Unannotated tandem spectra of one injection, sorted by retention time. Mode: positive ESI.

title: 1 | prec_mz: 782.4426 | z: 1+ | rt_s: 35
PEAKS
80.947 | 22
196.864 | 24
198.861 | 27
254.823 | 59
256.820 | 100
258.817 | 36
314.778 | 35
316.775 | 19
372.736 | 31
374.733 | 25

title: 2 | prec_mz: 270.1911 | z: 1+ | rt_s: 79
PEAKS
89.059 | 100
101.060 | 93
126.092 | 68
133.085 | 76
206.081 | 62
224.092 | 99
234.076 | 80
252.049 | 70
252.088 | 96
252.160 | 72

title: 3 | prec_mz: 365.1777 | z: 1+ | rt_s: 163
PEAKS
347.166 | 43
348.171 | 6
365.176 | 100

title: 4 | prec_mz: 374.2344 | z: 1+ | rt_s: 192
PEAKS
89.059 | 14
90.063 | 7
91.904 | 4
111.063 | 4
133.085 | 9
134.089 | 9
136.093 | 6
251.989 | 5
371.203 | 9
374.233 | 100

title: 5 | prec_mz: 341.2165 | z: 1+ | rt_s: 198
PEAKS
69.999 | 8
74.944 | 8
75.989 | 9
76.024 | 8
98.127 | 8
126.937 | 8
166.038 | 10
204.764 | 9
313.116 | 8
341.221 | 100

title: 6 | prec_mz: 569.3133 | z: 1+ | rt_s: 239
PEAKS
569.312 | 100

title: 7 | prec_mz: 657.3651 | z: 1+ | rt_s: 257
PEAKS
657.364 | 100
657.460 | 3

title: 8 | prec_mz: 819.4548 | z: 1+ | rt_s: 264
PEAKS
819.452 | 100
819.582 | 3
819.644 | 4

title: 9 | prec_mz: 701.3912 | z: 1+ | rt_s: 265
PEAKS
701.389 | 100
701.494 | 3
701.540 | 3

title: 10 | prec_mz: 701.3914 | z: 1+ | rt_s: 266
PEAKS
701.389 | 100

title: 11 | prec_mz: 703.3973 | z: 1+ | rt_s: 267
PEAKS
702.393 | 100
702.496 | 3
702.544 | 3
703.395 | 89

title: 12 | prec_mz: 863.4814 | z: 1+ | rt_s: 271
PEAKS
339.723 | 1
863.477 | 100

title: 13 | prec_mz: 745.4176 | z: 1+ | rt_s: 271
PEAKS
745.416 | 100
745.529 | 4
745.583 | 4

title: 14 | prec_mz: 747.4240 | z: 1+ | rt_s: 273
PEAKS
746.420 | 100
747.422 | 76

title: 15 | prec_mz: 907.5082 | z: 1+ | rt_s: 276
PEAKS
907.504 | 100
907.657 | 4
907.727 | 3

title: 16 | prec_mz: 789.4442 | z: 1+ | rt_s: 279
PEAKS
789.442 | 100
789.565 | 3
789.623 | 3

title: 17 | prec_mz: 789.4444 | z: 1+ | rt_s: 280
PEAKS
789.442 | 100
789.565 | 4
789.623 | 3

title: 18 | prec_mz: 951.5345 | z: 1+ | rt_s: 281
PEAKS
951.530 | 100
951.692 | 4
951.770 | 4

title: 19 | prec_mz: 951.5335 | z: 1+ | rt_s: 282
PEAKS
269.245 | 1
951.530 | 100

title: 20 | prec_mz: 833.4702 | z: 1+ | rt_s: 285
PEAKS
833.467 | 100
833.664 | 3

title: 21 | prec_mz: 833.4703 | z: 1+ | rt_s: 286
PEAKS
89.059 | 1
833.467 | 100

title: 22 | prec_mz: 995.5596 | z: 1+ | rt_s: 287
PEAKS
995.556 | 100
995.728 | 6
995.813 | 4

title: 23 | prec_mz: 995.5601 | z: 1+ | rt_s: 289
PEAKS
89.059 | 2
114.085 | 1
124.955 | 1
133.086 | 3
263.879 | 1
562.288 | 1
570.154 | 1
676.377 | 1
706.777 | 1
995.556 | 100

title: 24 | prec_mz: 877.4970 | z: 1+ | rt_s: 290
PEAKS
877.494 | 100
877.643 | 3
877.706 | 3

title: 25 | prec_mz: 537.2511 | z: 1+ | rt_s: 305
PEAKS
133.085 | 1
537.249 | 100

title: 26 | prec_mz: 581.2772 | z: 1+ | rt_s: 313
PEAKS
581.274 | 100
581.344 | 15

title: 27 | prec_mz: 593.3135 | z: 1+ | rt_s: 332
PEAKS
593.311 | 100

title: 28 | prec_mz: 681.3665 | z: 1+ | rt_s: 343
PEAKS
681.364 | 100

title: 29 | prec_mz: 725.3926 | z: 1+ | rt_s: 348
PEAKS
393.207 | 1
725.389 | 100

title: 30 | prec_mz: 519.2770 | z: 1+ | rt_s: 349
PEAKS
519.276 | 100

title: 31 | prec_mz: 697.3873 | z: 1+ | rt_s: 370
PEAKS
97.869 | 1
98.924 | 1
141.850 | 1
214.948 | 1
216.864 | 1
284.965 | 1
323.254 | 1
353.936 | 1
556.568 | 1
697.387 | 100

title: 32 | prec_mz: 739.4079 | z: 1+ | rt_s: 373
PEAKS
739.405 | 100

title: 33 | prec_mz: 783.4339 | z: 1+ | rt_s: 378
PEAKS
783.431 | 100

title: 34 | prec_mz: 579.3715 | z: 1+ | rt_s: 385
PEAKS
578.246 | 1
578.321 | 36
579.373 | 100

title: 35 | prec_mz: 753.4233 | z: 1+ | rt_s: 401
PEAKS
349.184 | 1
753.420 | 100

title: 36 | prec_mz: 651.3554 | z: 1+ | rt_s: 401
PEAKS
651.354 | 100

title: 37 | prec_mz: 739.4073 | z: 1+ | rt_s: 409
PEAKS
551.293 | 1
739.405 | 100

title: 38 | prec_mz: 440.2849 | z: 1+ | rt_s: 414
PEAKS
229.142 | 23
288.193 | 6
431.996 | 4
440.280 | 100

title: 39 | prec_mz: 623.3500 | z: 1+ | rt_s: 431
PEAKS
622.346 | 80
623.349 | 100

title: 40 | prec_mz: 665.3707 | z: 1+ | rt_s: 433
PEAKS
665.369 | 100

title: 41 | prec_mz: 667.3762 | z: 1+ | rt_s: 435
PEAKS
666.372 | 100
667.376 | 82

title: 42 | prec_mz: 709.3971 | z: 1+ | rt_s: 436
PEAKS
709.395 | 100

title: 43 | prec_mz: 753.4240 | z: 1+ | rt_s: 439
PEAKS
551.302 | 1
753.421 | 100

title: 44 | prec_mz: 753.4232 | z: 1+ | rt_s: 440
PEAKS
753.421 | 100

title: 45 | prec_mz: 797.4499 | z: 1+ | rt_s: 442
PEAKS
797.447 | 100
797.573 | 3
797.630 | 3

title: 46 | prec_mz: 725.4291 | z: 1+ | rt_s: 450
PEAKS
709.437 | 1
725.426 | 100

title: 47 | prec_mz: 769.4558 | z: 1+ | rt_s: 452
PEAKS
769.454 | 100

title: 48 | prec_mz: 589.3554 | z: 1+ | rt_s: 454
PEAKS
589.354 | 100

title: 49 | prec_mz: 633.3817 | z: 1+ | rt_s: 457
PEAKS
437.235 | 1
633.380 | 100

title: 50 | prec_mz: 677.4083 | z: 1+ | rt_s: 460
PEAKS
481.260 | 1
482.264 | 1
677.406 | 100

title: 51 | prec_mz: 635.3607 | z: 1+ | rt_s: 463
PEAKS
635.359 | 100

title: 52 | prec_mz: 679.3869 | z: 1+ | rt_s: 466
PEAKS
679.385 | 100

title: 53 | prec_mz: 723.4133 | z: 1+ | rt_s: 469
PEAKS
723.411 | 100

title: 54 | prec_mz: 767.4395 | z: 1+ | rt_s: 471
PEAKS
767.437 | 100
767.557 | 3
767.610 | 3

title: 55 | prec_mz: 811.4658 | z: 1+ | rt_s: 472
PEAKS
811.463 | 100
811.652 | 3

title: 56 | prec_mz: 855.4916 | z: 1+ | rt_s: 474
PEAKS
104.106 | 2
139.927 | 1
184.073 | 5
330.058 | 1
389.962 | 1
392.421 | 1
420.897 | 1
721.104 | 1
773.101 | 1
855.489 | 100

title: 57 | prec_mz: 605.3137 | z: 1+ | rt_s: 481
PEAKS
104.106 | 1
184.072 | 1
403.189 | 1
605.311 | 100

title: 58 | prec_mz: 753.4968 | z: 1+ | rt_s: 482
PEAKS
753.493 | 100

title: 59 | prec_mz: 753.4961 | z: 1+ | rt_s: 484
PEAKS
753.494 | 100
753.613 | 3
753.662 | 3

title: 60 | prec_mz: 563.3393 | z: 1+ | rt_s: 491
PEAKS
419.224 | 1
563.337 | 100

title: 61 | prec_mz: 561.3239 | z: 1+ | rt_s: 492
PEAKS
561.322 | 100

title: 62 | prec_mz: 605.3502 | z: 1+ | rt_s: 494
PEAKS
605.349 | 100

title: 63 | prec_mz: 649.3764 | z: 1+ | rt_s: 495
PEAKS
649.375 | 100

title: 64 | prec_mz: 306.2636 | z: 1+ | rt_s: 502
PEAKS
152.035 | 9
246.075 | 7
246.155 | 8
260.128 | 9
268.299 | 100
274.145 | 10
274.185 | 12
288.126 | 7
288.165 | 7
288.193 | 16

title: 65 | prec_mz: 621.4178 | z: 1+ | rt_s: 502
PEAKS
621.418 | 100

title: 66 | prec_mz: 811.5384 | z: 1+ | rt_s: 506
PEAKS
811.535 | 100
811.665 | 3
811.723 | 3

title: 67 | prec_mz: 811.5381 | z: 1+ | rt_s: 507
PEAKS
811.535 | 100

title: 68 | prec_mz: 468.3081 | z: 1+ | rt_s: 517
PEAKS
104.107 | 23
184.073 | 100

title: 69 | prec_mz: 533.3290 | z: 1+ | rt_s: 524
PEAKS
89.059 | 1
133.086 | 1
135.116 | 1
173.078 | 1
374.303 | 1
392.314 | 1
497.299 | 1
497.377 | 1
527.995 | 1
533.331 | 100

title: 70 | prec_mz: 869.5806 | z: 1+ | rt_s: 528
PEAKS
204.840 | 1
869.577 | 100

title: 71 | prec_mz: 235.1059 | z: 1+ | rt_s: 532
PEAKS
111.053 | 22
151.039 | 54
152.042 | 3
235.106 | 100

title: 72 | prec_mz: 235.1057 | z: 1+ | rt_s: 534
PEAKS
111.053 | 17
151.039 | 45
152.042 | 1
235.105 | 100

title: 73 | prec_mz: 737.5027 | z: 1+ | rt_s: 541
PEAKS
737.499 | 100

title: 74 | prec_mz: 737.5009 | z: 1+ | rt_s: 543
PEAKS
737.499 | 100
737.613 | 3
737.662 | 3

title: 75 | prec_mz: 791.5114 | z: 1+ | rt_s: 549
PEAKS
479.244 | 9
480.249 | 3
481.257 | 1
579.282 | 1
661.961 | 1
665.385 | 7
674.591 | 1
697.109 | 1
733.212 | 1
791.511 | 100

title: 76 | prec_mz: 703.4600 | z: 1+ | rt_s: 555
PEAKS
82.085 | 1
158.080 | 1
184.073 | 4
215.995 | 1
391.192 | 18
392.197 | 4
393.203 | 1
543.987 | 1
595.254 | 1
703.458 | 100

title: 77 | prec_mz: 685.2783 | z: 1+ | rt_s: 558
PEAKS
261.130 | 8
305.156 | 3
367.111 | 4
371.032 | 18
499.189 | 4
557.364 | 100
558.368 | 20
605.422 | 10

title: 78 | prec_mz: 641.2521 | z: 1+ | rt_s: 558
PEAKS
323.085 | 10
367.112 | 10
455.164 | 33
499.361 | 13
513.339 | 63
514.344 | 16
561.396 | 100
562.400 | 17
605.391 | 11
623.343 | 11

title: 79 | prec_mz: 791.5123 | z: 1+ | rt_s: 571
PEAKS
60.896 | 1
71.935 | 1
128.006 | 1
138.889 | 1
264.916 | 1
479.244 | 12
480.245 | 5
481.255 | 1
729.972 | 1
791.510 | 100

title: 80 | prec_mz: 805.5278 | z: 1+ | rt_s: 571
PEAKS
75.895 | 1
184.074 | 1
495.241 | 1
653.250 | 1
805.525 | 100

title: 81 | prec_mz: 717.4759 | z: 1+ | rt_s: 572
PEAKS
717.473 | 100

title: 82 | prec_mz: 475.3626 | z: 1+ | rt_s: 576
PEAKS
95.085 | 3
123.117 | 2
135.117 | 2
144.101 | 5
236.149 | 100
237.152 | 60
273.183 | 3
275.200 | 3
347.218 | 23
457.371 | 73

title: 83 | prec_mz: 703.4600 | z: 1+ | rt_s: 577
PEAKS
391.192 | 13
392.196 | 2
393.208 | 4
394.211 | 1
703.458 | 100

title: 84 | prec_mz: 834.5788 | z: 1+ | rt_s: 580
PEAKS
206.486 | 28
227.200 | 100
572.934 | 24

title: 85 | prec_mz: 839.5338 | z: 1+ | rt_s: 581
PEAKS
839.529 | 100

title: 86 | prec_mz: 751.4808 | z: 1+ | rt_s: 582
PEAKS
751.479 | 100

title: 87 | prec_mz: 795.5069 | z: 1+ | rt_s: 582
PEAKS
795.505 | 100

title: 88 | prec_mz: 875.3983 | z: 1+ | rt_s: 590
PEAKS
184.073 | 5
367.110 | 3
411.135 | 3
435.218 | 5
437.235 | 5
533.329 | 11
747.483 | 100
747.597 | 3
748.485 | 56
795.540 | 5

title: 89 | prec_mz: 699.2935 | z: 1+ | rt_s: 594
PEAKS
259.114 | 3
261.130 | 3
357.223 | 5
371.031 | 2
499.190 | 7
571.379 | 100
572.383 | 71
573.385 | 7
619.437 | 10
620.439 | 4

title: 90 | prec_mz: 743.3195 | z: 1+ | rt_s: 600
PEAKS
367.110 | 11
411.136 | 16
415.055 | 10
455.162 | 13
531.380 | 14
543.216 | 38
601.423 | 20
615.405 | 44
663.462 | 100
725.404 | 9

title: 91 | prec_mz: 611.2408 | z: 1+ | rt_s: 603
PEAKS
173.077 | 3
367.109 | 3
411.137 | 11
469.343 | 3
483.327 | 100
531.384 | 24

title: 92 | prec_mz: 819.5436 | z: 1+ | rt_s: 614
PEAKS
93.011 | 1
95.007 | 1
111.951 | 1
185.061 | 1
272.267 | 1
312.771 | 1
534.106 | 1
653.933 | 1
665.644 | 1
819.541 | 100

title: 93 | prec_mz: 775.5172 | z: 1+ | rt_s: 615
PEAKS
775.514 | 100
775.635 | 4
775.691 | 3

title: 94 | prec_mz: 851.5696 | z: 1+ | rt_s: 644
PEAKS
184.073 | 9
851.566 | 100

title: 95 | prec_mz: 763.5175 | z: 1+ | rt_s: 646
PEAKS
763.515 | 100

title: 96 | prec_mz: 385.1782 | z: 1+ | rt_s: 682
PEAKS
383.996 | 1
384.135 | 2
384.321 | 1
385.136 | 28
385.179 | 100
385.291 | 26

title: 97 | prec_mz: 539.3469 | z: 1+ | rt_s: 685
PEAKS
89.059 | 1
133.085 | 1
249.145 | 2
503.368 | 15
504.371 | 5
539.344 | 100

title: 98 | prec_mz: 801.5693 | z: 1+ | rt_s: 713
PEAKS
801.567 | 100
801.694 | 3
801.753 | 3

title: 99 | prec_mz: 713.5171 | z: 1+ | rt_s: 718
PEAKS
513.337 | 1
713.515 | 100

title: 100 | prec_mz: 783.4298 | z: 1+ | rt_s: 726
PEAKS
270.985 | 10
273.179 | 10
288.996 | 2
329.026 | 5
555.219 | 100
556.222 | 25
783.426 | 46

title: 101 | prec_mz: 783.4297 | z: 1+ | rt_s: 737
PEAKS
270.985 | 10
273.179 | 8
329.027 | 5
555.219 | 100
556.223 | 13
783.426 | 49

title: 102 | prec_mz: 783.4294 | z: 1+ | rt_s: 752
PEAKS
270.985 | 10
273.179 | 7
288.995 | 2
329.027 | 5
555.218 | 100
783.425 | 55

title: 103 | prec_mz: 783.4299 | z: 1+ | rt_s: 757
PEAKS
270.985 | 10
273.179 | 9
285.242 | 3
286.246 | 2
288.998 | 2
329.026 | 5
527.327 | 2
555.218 | 100
783.425 | 51

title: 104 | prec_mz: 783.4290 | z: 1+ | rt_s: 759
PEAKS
270.986 | 9
273.179 | 7
285.242 | 4
286.246 | 3
311.257 | 2
329.026 | 4
455.293 | 3
555.218 | 100
555.387 | 3
783.429 | 53

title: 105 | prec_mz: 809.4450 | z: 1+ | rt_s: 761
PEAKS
270.985 | 23
273.180 | 8
288.995 | 3
299.195 | 13
329.026 | 9
555.218 | 100
556.214 | 4
581.234 | 83
582.226 | 3
809.440 | 77

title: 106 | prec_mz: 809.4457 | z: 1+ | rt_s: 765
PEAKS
270.985 | 24
273.179 | 7
288.995 | 3
299.193 | 14
302.921 | 2
329.028 | 9
374.816 | 3
555.218 | 100
581.234 | 88
809.440 | 87

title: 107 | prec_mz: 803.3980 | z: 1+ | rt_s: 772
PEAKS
270.984 | 21
273.180 | 9
288.996 | 6
293.148 | 10
329.026 | 12
527.190 | 12
555.218 | 100
575.187 | 88
784.622 | 5
803.396 | 90

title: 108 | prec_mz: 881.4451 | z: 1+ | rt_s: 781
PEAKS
270.985 | 28
288.998 | 5
321.179 | 16
323.195 | 15
329.027 | 15
603.219 | 100
604.222 | 8
605.234 | 68
606.244 | 6
881.443 | 63

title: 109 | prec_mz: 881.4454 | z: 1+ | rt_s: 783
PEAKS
270.985 | 28
288.995 | 5
321.179 | 13
323.194 | 15
329.026 | 19
579.210 | 4
603.219 | 100
604.217 | 5
605.234 | 77
881.442 | 64

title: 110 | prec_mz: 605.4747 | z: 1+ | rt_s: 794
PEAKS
208.785 | 5
209.126 | 5
318.891 | 9
321.687 | 5
329.027 | 9
362.926 | 5
405.222 | 5
476.752 | 5
552.594 | 5
605.470 | 100

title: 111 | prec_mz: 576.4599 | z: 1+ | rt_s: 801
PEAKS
124.005 | 2
208.765 | 2
227.199 | 5
324.849 | 2
334.237 | 27
348.249 | 15
352.250 | 10
379.067 | 2
558.453 | 2
576.463 | 100

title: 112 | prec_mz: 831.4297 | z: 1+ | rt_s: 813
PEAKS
270.985 | 17
273.179 | 10
288.995 | 3
321.179 | 12
329.026 | 11
555.219 | 100
556.222 | 18
603.219 | 66
604.222 | 14
831.426 | 72

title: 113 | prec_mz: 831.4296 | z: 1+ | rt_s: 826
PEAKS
270.985 | 24
299.060 | 12
321.179 | 11
329.026 | 10
355.068 | 12
555.218 | 100
556.221 | 21
603.218 | 65
604.221 | 18
831.426 | 76

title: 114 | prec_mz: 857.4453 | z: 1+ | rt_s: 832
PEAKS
270.985 | 13
273.178 | 4
288.995 | 2
329.025 | 6
347.194 | 11
555.218 | 100
556.219 | 3
629.233 | 22
857.440 | 45

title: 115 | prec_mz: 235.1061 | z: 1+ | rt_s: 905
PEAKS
111.053 | 18
151.038 | 50
175.075 | 4
175.112 | 5
179.105 | 6
189.091 | 4
207.100 | 4
217.085 | 5
217.121 | 5
235.106 | 100

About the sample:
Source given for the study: environmental samples
MS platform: LTQ Orbitrap Elite
Study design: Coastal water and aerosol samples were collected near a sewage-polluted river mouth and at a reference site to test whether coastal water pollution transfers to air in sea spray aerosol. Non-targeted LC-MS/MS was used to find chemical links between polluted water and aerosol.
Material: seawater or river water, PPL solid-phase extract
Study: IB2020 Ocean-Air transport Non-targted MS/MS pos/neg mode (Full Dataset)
